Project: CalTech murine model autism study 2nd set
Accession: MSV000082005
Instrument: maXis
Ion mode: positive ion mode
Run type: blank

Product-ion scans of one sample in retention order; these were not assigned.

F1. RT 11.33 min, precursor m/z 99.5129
strong (>30%): 97.0102
medium (5-30%): 98.0017 88.0042 79.0018

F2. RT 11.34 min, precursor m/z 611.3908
strong (>30%): 611.3923
medium (5-30%): 609.3997 608.9092 573.3672 200.1217 87.0449
weak (<5%): 609.4455 588.2608 566.5803 409.7101 384.7375 204.9439 190.9068 162.9086

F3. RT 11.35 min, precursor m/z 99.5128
strong (>30%): 97.0101
medium (5-30%): 98.0051 96.0090 89.0019 88.0033 78.9992

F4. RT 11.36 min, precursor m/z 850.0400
strong (>30%): 850.0432 808.0020
medium (5-30%): 847.7217 809.0078 808.9749 791.0523 762.7365 676.9988 675.9830 654.5560 546.6657 482.6618 285.8250 185.9579

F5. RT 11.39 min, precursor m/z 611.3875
strong (>30%): 611.3899
medium (5-30%): 609.4185 608.9089 87.0439
weak (<5%): 592.3518 588.3925 566.5836 559.8583 284.1422 283.2769 258.1634 254.1821 253.9109 229.1443

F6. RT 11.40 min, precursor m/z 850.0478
strong (>30%): 807.9977
medium (5-30%): 850.0549 848.0748 809.0134 805.5321 783.0773 747.4560 675.9783 532.6957 503.9506 224.1675 175.9880 124.1220 115.0734

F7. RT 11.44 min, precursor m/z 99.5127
strong (>30%): 97.0108
medium (5-30%): 98.0085 92.9506 88.0058 87.0113

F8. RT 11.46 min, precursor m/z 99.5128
strong (>30%): 97.0090
medium (5-30%): 98.0081 97.9498 89.0024 88.0039 82.9185

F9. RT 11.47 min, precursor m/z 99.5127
strong (>30%): 97.0106
medium (5-30%): 98.0060 97.1151 97.0763 92.9426 89.9505 89.0030 88.0198
weak (<5%): 97.0432

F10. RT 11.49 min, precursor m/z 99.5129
strong (>30%): 97.0086 88.0038
medium (5-30%): 98.0102 97.0294 93.0027 92.9469

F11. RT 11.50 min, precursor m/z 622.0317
strong (>30%): 622.0262 619.3640
medium (5-30%): 620.4194 620.3560 619.4467 558.0235 393.9832 358.8305 341.2704 206.9709 190.9007 184.8861 162.9108 117.0870

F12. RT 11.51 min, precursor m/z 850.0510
strong (>30%): 850.0496 809.0058 807.9946
medium (5-30%): 807.7341 761.4186 676.9808 675.9988 655.9737 563.9606 523.0096 455.4724 253.9925 233.1648 87.0423

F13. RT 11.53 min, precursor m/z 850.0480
strong (>30%): 808.0074
medium (5-30%): 850.0536 809.0058 808.0760 807.9060 785.0183 675.9697 655.9669 643.8832 583.9796 400.0141 248.9197 242.2792 80.9488

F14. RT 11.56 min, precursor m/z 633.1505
strong (>30%): 633.1501
medium (5-30%): 629.7690 586.5706 586.2725 572.6898 506.6070 377.2820 300.0548 287.0046 243.0616 225.0423 223.0662 115.9622 87.0436

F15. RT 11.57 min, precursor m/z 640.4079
strong (>30%): 640.4114
medium (5-30%): 638.4283 637.9360 617.4056 87.0448
weak (<5%): 618.4001 582.5186 579.6873 392.3129 235.1229 218.0301 200.1294 198.1277 170.9998

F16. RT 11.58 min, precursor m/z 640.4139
strong (>30%): 640.4105
medium (5-30%): 638.4373 637.9321 87.0443
weak (<5%): 617.4087 544.7337 430.1774 391.2754 287.1396 229.1434 203.1308 185.1141 145.0898 88.0439

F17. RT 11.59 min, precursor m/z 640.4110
strong (>30%): 640.4090
medium (5-30%): 638.4414 637.9314 258.1607 87.0428
weak (<5%): 638.3876 637.8369 617.9144 617.4092 602.4078 560.6673 287.1861 203.1316 101.0981

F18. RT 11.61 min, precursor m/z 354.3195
strong (>30%): 354.3175 331.3007
medium (5-30%): 349.8427 349.7666 349.3116 338.2652 332.3085 313.2971 265.1205 143.9590 131.0889 117.9827 97.0987 97.0113

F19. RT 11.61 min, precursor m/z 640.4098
strong (>30%): 640.4121
medium (5-30%): 638.4293 637.9370
weak (<5%): 617.9214 617.4051 533.3157 525.4086 452.7308 316.2090 244.1710 181.0299 171.0170 169.0625 87.0437

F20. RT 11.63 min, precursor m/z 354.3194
strong (>30%): 354.3216 331.3027
medium (5-30%): 352.3082 349.3088 333.3144 332.3002 314.2964 313.2852 295.2752 152.9735 131.0880 95.0144 93.0380 77.0058

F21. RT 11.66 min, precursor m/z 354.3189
strong (>30%): 354.3188 331.2992
medium (5-30%): 351.8313 341.2577 333.3071 331.2029 314.2893 313.2880 132.0878 125.1353 115.0996 107.0553 101.0448 75.0286

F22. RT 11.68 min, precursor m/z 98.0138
strong (>30%): 98.0127 92.9498

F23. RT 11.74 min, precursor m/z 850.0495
strong (>30%): 850.0455 807.9985
medium (5-30%): 808.9992 675.9810 660.4968 563.9809 543.9584 543.9050 533.6027 226.9144 204.1595 190.9126 175.1372 101.0961

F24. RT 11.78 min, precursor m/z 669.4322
strong (>30%): 669.4335
medium (5-30%): 667.4498 666.9582 87.0443
weak (<5%): 667.1154 666.7756 665.7925 646.4233 618.4062 589.3629 267.1761 190.9016 171.0156 157.1077

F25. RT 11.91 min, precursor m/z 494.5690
strong (>30%): 494.5679
weak (<5%): 492.5398 453.1535 452.7710 426.7294 407.6856 392.7483 346.8284 191.9041 167.9947 148.9622 115.9660 87.0448 82.9421

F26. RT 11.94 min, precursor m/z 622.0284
strong (>30%): 622.0270 619.3719
medium (5-30%): 620.3766 555.6235 475.9905 284.8100 283.9404 249.9234 242.8920 206.9181 192.9580 154.9745 145.0160 99.0824

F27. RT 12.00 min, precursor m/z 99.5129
strong (>30%): 97.0102
medium (5-30%): 97.9979 96.0129 89.0050 88.0068 79.0009

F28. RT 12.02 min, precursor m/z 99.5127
strong (>30%): 97.0098
medium (5-30%): 88.0023 74.9306

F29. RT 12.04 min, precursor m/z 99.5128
strong (>30%): 97.0097 88.0030
medium (5-30%): 98.0075 95.9437 89.0035

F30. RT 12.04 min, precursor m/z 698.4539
strong (>30%): 698.4520
medium (5-30%): 696.4669 695.9728
weak (<5%): 675.4526 625.5646 591.3527 387.2300 351.2479 258.1550 229.1457 203.1266 200.1240 87.0440 81.0309

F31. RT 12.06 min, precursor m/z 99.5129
strong (>30%): 97.0096 88.0048
medium (5-30%): 98.0096 97.0774 80.9290

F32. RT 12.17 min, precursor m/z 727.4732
strong (>30%): 727.4742 725.4943
medium (5-30%): 724.9963 686.4395 685.4340 87.0431
weak (<5%): 725.1564 706.4379 705.4657 704.9757 704.4842 664.4564 417.2500 258.1630

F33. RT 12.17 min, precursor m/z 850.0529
strong (>30%): 808.9858 808.0088 675.9867
medium (5-30%): 850.0443 825.6989 762.5121 698.4718 647.6014 615.5855 386.7264 298.8829 282.8294 162.9127 82.9442

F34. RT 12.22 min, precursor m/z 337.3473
strong (>30%): 337.3503
medium (5-30%): 335.3098 324.2498 298.3099 294.9267 268.8530 242.8506 241.2538 201.0554 195.2084 109.1032 95.0871 81.0750 81.0562

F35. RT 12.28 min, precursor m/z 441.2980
strong (>30%): 441.2967
medium (5-30%): 438.7865 438.4738 390.7102 389.7069 382.7096 361.1768 354.6902 353.6753 352.6684 225.1217 224.0708 196.9406 184.8862

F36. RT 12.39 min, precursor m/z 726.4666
strong (>30%): 686.4412 685.4379
medium (5-30%): 687.4420 664.4588 663.4539 607.3876 496.2699 495.2657
weak (<5%): 703.4474 688.4523 608.3887 552.3356 551.3300 439.2025

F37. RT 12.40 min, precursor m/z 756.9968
strong (>30%): 756.9959
medium (5-30%): 755.0198 754.5203 754.0165 733.9914 733.4926 87.0448
weak (<5%): 734.4908 710.4901 229.1427 203.1229 200.1161 175.1376 117.0904

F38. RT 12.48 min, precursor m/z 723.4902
strong (>30%): 685.4355
medium (5-30%): 686.4407 664.4610 663.4513 607.3937 551.3259 495.2674 439.2047 383.1381
weak (<5%): 687.4451 663.3715 609.3948 608.3925 496.2755

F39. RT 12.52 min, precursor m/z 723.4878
strong (>30%): 686.4421 685.4354
medium (5-30%): 720.4833 719.9987 685.3425 664.4557 663.4600 607.3892 551.3328 495.2721 439.2039
weak (<5%): 665.4713 608.4008 496.2656

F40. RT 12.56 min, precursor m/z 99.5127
strong (>30%): 97.0092
medium (5-30%): 98.0063 93.9258 92.9491 88.0046

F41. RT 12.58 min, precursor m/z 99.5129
strong (>30%): 97.0107 88.0032
medium (5-30%): 98.0108 94.0751

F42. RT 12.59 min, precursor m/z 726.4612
strong (>30%): 686.4394 685.4393
medium (5-30%): 687.4432 664.4590 663.4536 607.3865 552.3309 551.3264 495.2689
weak (<5%): 724.8215 496.2678 439.2028 327.0792 225.1118

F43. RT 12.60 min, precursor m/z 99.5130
strong (>30%): 97.0101 88.0051
medium (5-30%): 98.0059 87.0112

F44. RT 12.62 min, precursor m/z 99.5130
strong (>30%): 97.0098
medium (5-30%): 98.0077 92.9462 88.1201 88.0056 83.0864 79.1036
weak (<5%): 78.9280

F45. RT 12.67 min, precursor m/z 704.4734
strong (>30%): 704.4695
medium (5-30%): 702.4906 701.9868 701.4889 681.9688 681.4764 157.1219
weak (<5%): 701.1176 653.4533 496.2706 293.2120 233.1703 206.1425 87.0453

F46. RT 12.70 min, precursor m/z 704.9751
strong (>30%): 704.9750
medium (5-30%): 703.4736 702.9856 702.4914 701.9889 681.9824
weak (<5%): 701.9128 701.7917 686.4607 681.4534 652.4333 495.2734 140.0675 87.0441

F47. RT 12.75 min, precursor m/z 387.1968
strong (>30%): 387.1973 385.2571
medium (5-30%): 385.2910 381.7918 342.7720 339.3542 338.3420 322.3219 301.2340 297.8718 243.8831 160.9120 117.9837 90.9740

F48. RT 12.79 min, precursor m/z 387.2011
strong (>30%): 387.1977 385.2624
medium (5-30%): 373.8476 344.8161 341.1915 339.0043 337.6689 245.0702 218.9234 208.9124 140.0645 140.0060 90.9775 80.9489

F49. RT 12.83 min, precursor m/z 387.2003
strong (>30%): 387.1994 385.2515
medium (5-30%): 346.9167 341.2029 334.8287 328.3193 325.2033 283.1607 220.9549 191.9026 166.9464 117.9454 80.9464 79.0550

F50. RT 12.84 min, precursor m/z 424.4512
strong (>30%): 424.4548
medium (5-30%): 200.2009 90.9791 80.9463
weak (<5%): 422.3216 387.2824 384.7596 366.8013 361.8343 361.1700 263.0075 255.0801 200.2297 153.1162

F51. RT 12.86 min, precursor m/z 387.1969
strong (>30%): 387.2000 385.2525
medium (5-30%): 385.2962 365.8666 362.4382 342.7692 341.1947 334.8255 272.2067 220.8903 218.9188 190.9032 165.0019 80.9455

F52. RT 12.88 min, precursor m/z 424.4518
strong (>30%): 424.4507
medium (5-30%): 256.2644 200.2050
weak (<5%): 422.1167 372.1678 357.8106 332.8024 286.8113 284.8153 184.0724 183.0222 85.1007 81.0683 80.9496

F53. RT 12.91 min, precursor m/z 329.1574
strong (>30%): 329.1587
medium (5-30%): 296.6911 286.9146 284.8151 283.9003 283.1478 281.9023 265.8827 263.8887 235.8942 190.9020 162.9050 158.9640 90.9771

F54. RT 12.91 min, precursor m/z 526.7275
strong (>30%): 524.8242 524.3236 191.8988 190.9015
medium (5-30%): 506.5255 445.9912 342.7800 284.8153 226.9514 208.9163 193.0827 188.9055 101.0688 87.0452

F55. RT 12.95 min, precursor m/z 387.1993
strong (>30%): 387.1980
medium (5-30%): 385.2542 385.2209 385.1696 348.9651 348.1020 342.7784 342.2080 339.0908 216.9228 190.9025 184.8854 90.9763 82.9451

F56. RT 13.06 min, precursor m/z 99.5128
strong (>30%): 97.0105
medium (5-30%): 98.0054 91.0133 87.9970 83.9950 78.9971 74.9378

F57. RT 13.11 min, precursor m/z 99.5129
strong (>30%): 97.0100 88.0051
medium (5-30%): 98.0089 89.0037

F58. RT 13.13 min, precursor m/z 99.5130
strong (>30%): 97.0108
medium (5-30%): 98.0084 88.0058

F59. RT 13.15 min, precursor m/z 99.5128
strong (>30%): 97.0116 88.0043
medium (5-30%): 98.0059 97.0825 96.9867 92.9480 89.0029 74.9361

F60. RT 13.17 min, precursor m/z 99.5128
strong (>30%): 97.0097
medium (5-30%): 98.0070 97.9743 94.9451 88.0047
weak (<5%): 97.8800 89.0000 84.9455 79.0021 74.9366

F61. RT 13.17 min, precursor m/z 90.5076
strong (>30%): 88.0057 87.9804 76.9358
medium (5-30%): 89.0007 74.8905

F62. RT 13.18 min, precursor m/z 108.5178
strong (>30%): 98.0126 88.0050

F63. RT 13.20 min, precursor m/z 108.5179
strong (>30%): 98.0129 97.0095
medium (5-30%): 107.0130 106.0085 105.0196 100.0063

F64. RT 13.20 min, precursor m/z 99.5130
strong (>30%): 97.0104 88.0066
medium (5-30%): 98.0067 89.0017 78.9986
weak (<5%): 97.0962 96.0097 94.0122 93.0046 92.8921 87.0047 84.9371

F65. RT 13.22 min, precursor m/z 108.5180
strong (>30%): 98.0148
medium (5-30%): 106.0139 105.9937 105.0135 97.0098
weak (<5%): 98.9388 92.9054

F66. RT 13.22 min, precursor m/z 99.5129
strong (>30%): 97.0095 88.0056
medium (5-30%): 98.0071
weak (<5%): 91.9645 91.0058 89.0008

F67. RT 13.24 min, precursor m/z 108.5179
strong (>30%): 98.0137
medium (5-30%): 106.0135 100.0083 97.0108 96.0130 89.0111 88.0098
weak (<5%): 92.9495 89.9522 78.9991

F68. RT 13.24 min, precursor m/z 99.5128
strong (>30%): 97.0095 88.0056
medium (5-30%): 98.0093 89.0028
weak (<5%): 94.9478 92.9465 87.0121 79.9980 79.0003

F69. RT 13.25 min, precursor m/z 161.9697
strong (>30%): 161.9704 117.9801
medium (5-30%): 155.9737 143.9567 142.9656 137.9605 136.9883 135.9890 135.9692 132.9604 127.9756 119.9550 116.9729 115.9604

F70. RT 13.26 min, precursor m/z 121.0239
strong (>30%): 118.0209 109.0158
medium (5-30%): 121.0267 119.0186 116.9754 114.9794 114.9505 110.0127 109.1482 106.0151 100.0129 97.0103 96.9408 78.9322

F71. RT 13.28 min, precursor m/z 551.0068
strong (>30%): 539.5098 537.9892 536.9990 528.9863 528.0006
medium (5-30%): 548.9913 528.4922 526.4943 520.4003 463.7655 319.9379 247.9253 117.9646 115.9653

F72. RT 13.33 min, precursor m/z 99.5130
strong (>30%): 97.0094
medium (5-30%): 98.0074 96.0092 88.0243 88.0066 87.0029 76.9324
weak (<5%): 92.9467 79.0158 79.0019

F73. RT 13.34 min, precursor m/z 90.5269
strong (>30%): 88.0239 88.0069 87.0061 79.0175
medium (5-30%): 89.0030 87.9871 86.0173

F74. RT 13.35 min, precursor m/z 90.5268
strong (>30%): 88.0233 87.0030
medium (5-30%): 82.9970 82.0541 79.0183 77.9999

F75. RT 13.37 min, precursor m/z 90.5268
strong (>30%): 88.0245
medium (5-30%): 87.0027 86.0192 82.0111 79.0715 79.0191
weak (<5%): 80.0173

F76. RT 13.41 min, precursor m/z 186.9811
strong (>30%): 181.9763 181.9524 181.0144 163.9421 163.0036 142.9919 119.9762
medium (5-30%): 166.9880 164.9638 163.9678 145.9546 144.9920 121.9744 118.9686

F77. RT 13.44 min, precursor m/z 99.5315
strong (>30%): 97.0095 88.0060 87.0056
medium (5-30%): 98.0080 97.0299 96.0104 95.0267 88.0249 80.0194 79.0183

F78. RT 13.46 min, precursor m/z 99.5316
strong (>30%): 97.0108 96.0118 87.0044
medium (5-30%): 98.0106 97.0320 90.9488 89.0242 88.0224 88.0035 84.9475 79.0169

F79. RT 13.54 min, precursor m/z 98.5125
strong (>30%): 96.0103 87.0058
medium (5-30%): 97.0097 90.9496 88.0273 86.0100 81.9565 77.9957

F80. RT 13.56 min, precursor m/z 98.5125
strong (>30%): 96.0101 87.0043
medium (5-30%): 97.0082 88.0259 86.0051 77.9989 77.9857
weak (<5%): 95.0095

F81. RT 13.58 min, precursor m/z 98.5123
strong (>30%): 96.0100 87.0036
medium (5-30%): 97.0120 95.0118 88.0103 86.0081
weak (<5%): 94.9923 90.9487 89.0013 77.9824 77.0002

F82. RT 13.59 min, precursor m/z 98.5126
strong (>30%): 96.0098 87.0037
medium (5-30%): 97.0114 95.0130
weak (<5%): 90.9515 89.0037 88.9541 88.0042 86.9265 86.0074 82.9964 77.9998

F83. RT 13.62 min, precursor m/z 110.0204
strong (>30%): 99.0139 96.0094 87.0044
medium (5-30%): 105.0169 98.0141 97.0107 95.0117
weak (<5%): 107.0272 96.0990 90.9478 88.0053 86.0091 82.9974 77.9999

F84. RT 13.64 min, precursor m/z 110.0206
strong (>30%): 99.0137 96.0102 87.0046
medium (5-30%): 110.0210 105.0141 98.0136 97.0101 95.0120 87.1061 86.0070
weak (<5%): 108.0191 107.0206 106.0164 88.0030

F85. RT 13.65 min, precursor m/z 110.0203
strong (>30%): 99.0134 96.0099 87.0047
medium (5-30%): 110.0207 108.0202 105.0157 98.0141
weak (<5%): 107.0207 104.0178 99.9482 95.0148 90.9471 86.0067 77.9988

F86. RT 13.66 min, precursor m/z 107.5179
strong (>30%): 98.0113 96.0106 95.0122 89.9678 87.0041 86.0093 77.0020
medium (5-30%): 95.0026 89.9389

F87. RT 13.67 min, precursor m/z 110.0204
strong (>30%): 96.0101 87.0048
medium (5-30%): 110.0202 105.0153 99.0147 98.0140 86.0074 78.0004
weak (<5%): 108.0189 100.0304 99.9482 97.0096 95.0118 88.0047

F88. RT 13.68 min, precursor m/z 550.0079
strong (>30%): 526.9968
medium (5-30%): 538.4963 528.5144 527.9897 527.4908 526.5043 525.9999 465.3215 151.9736 133.9699 117.9606 115.9593
weak (<5%): 467.6758 457.9985

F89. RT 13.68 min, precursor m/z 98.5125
strong (>30%): 96.0098 87.0048
medium (5-30%): 90.9474 86.0087
weak (<5%): 95.0132 90.0086 78.0003

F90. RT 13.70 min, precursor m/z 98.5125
strong (>30%): 96.0098 87.0046
medium (5-30%): 97.0111 95.0124 90.9483 86.0071
weak (<5%): 87.9605 87.1236 87.0458 86.9801 86.9362 84.0041 77.9989 77.0014

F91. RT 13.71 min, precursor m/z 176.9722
strong (>30%): 158.9651 153.9587 146.9590 132.9672 128.9516 114.9679
medium (5-30%): 135.9469 131.9495 126.9590 124.9754 119.9506 113.9651 88.9689 84.9608
